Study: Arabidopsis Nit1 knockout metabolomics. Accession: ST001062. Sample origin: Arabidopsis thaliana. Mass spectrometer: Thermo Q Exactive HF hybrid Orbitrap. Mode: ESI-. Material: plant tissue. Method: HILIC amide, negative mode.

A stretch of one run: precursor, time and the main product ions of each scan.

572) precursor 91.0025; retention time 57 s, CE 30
50.002:100 | 64.018:23

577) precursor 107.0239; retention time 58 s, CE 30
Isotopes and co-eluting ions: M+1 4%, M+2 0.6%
64.005:7 | 65.013:100 | 107.024:73

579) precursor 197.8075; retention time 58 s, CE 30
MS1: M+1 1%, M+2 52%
160.841:33 | 162.838:90 | 197.808:100

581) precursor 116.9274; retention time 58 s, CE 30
99.925:19 | 116.927:100

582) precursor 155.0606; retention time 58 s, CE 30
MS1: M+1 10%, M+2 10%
57.974:15 | 69.899:13 | 128.024:15 | 155.060:100

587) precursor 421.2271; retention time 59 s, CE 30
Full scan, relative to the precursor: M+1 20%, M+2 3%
80.964:100 | 421.227:34

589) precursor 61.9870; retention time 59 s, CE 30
61.987:100

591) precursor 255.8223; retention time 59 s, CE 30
219.845:100 | 255.822:5

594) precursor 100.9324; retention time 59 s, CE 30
73.028:1 | 100.932:100

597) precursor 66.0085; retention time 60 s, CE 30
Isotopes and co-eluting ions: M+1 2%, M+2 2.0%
66.008:100

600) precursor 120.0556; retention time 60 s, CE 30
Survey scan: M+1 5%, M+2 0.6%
61.987:100 | 64.005:13 | 65.013:41 | 79.029:57 | 120.056:31

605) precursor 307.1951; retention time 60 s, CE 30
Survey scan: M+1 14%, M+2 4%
96.959:31 | 307.195:100

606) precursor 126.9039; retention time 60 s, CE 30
126.875:1 | 126.904:100 | 126.927:1

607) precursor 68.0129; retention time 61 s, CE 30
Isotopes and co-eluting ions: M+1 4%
50.002:12 | 65.997:3 | 68.013:100

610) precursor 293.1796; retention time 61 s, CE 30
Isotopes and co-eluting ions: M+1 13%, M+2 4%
96.959:33 | 293.179:100

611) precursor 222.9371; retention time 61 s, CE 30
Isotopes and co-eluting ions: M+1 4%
126.904:100

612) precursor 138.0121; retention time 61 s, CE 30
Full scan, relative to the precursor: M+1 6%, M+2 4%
65.013:20 | 96.986:14 | 108.021:100 | 111.001:10

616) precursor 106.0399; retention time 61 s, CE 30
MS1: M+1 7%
65.013:100 | 106.040:41

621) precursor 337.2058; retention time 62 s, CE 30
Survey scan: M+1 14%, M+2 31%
96.959:11 | 122.975:1 | 218.020:1 | 279.162:2 | 337.206:100

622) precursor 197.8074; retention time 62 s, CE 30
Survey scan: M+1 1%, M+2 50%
160.841:33 | 162.838:88 | 197.808:100

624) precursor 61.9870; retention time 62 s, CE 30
61.987:100

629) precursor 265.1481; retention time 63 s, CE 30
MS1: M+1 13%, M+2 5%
57.974:3 | 96.959:37 | 206.854:22 | 265.148:100

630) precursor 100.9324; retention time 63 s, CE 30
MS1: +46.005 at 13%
84.950:3 | 100.932:100

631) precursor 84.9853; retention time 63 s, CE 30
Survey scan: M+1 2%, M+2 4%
57.974:100 | 84.985:6

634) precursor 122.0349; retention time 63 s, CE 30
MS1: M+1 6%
50.754:3 | 57.486:3 | 65.565:3 | 68.420:3 | 70.993:3 | 88.299:3 | 95.310:3 | 122.032:100

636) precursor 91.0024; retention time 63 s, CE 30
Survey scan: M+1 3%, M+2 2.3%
65.014:100

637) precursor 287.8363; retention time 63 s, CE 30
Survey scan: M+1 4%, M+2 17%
57.974:9 | 165.916:4 | 229.861:100

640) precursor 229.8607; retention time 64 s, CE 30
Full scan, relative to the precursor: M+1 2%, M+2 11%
57.974:94 | 165.916:33 | 229.861:100

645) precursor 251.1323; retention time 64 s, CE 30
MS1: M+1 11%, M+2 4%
96.959:30 | 251.132:100

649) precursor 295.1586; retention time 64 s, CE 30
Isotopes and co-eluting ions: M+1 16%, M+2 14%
96.959:17 | 122.975:1 | 214.049:2 | 295.159:100

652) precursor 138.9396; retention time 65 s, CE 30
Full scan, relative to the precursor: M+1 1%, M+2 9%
51.382:4 | 53.993:4 | 57.974:100 | 58.234:4 | 76.083:4 | 100.656:4

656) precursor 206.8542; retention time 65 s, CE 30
57.974:100 | 206.854:64

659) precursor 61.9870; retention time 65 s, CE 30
61.987:100

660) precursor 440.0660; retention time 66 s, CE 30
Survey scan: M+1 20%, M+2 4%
57.974:100

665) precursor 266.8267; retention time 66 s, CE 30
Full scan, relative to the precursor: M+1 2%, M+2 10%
57.974:11 | 206.854:12 | 208.851:100 | 266.826:3

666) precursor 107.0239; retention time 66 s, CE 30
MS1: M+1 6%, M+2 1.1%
97.443:49 | 107.024:100

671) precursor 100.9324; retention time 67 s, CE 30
59.013:28 | 71.013:8 | 73.028:42 | 100.932:100

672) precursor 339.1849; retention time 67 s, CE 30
96.959:14 | 196.170:3 | 214.181:55 | 240.161:25 | 339.185:100

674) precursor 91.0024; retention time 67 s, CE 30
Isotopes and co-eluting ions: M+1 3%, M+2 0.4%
71.644:100

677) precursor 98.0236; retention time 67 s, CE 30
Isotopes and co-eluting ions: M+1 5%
87.989:16 | 98.024:100

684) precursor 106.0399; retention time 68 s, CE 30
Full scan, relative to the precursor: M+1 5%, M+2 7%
60.988:1 | 65.013:14 | 79.029:6 | 106.040:100

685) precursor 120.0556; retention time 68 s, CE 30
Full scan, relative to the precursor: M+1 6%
61.987:6 | 120.056:100

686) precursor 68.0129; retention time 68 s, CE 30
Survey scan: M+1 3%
50.002:71 | 65.997:3 | 68.013:100

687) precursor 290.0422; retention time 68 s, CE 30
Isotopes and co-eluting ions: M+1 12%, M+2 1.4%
91.029:23 | 145.003:100 | 147.019:4 | 263.031:72 | 290.043:11

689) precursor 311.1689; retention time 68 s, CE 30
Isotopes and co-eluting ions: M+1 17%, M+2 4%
183.011:4 | 311.169:100

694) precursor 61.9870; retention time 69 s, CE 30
61.987:100

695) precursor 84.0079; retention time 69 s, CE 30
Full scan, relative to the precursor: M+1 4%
57.303:5 | 72.231:6 | 84.008:100

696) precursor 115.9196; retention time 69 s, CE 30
57.974:38 | 61.077:20 | 115.920:100

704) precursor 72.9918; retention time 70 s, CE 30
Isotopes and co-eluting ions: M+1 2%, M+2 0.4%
60.011:1 | 72.992:100

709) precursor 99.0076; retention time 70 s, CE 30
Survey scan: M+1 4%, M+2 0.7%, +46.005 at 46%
71.013:92 | 99.007:100

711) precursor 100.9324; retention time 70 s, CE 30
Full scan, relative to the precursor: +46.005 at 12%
59.013:3 | 71.012:1 | 73.028:8 | 100.932:100

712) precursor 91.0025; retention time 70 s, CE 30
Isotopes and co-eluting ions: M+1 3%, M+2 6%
52.105:98 | 54.003:100

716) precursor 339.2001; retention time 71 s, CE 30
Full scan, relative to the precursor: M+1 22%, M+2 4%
183.011:4 | 339.200:100

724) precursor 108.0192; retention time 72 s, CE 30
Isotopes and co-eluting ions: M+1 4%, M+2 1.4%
65.997:100 | 108.019:13

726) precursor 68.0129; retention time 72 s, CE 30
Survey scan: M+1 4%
50.002:77 | 65.997:2 | 68.013:100

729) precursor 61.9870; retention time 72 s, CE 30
61.987:100

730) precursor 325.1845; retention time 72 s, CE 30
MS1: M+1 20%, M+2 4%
183.011:4 | 325.184:100

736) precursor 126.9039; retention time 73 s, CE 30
126.876:1 | 126.881:1 | 126.904:100 | 126.926:1

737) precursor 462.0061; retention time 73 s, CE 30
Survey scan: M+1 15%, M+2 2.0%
126.904:100

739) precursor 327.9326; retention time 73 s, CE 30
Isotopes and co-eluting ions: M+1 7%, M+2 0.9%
126.904:100
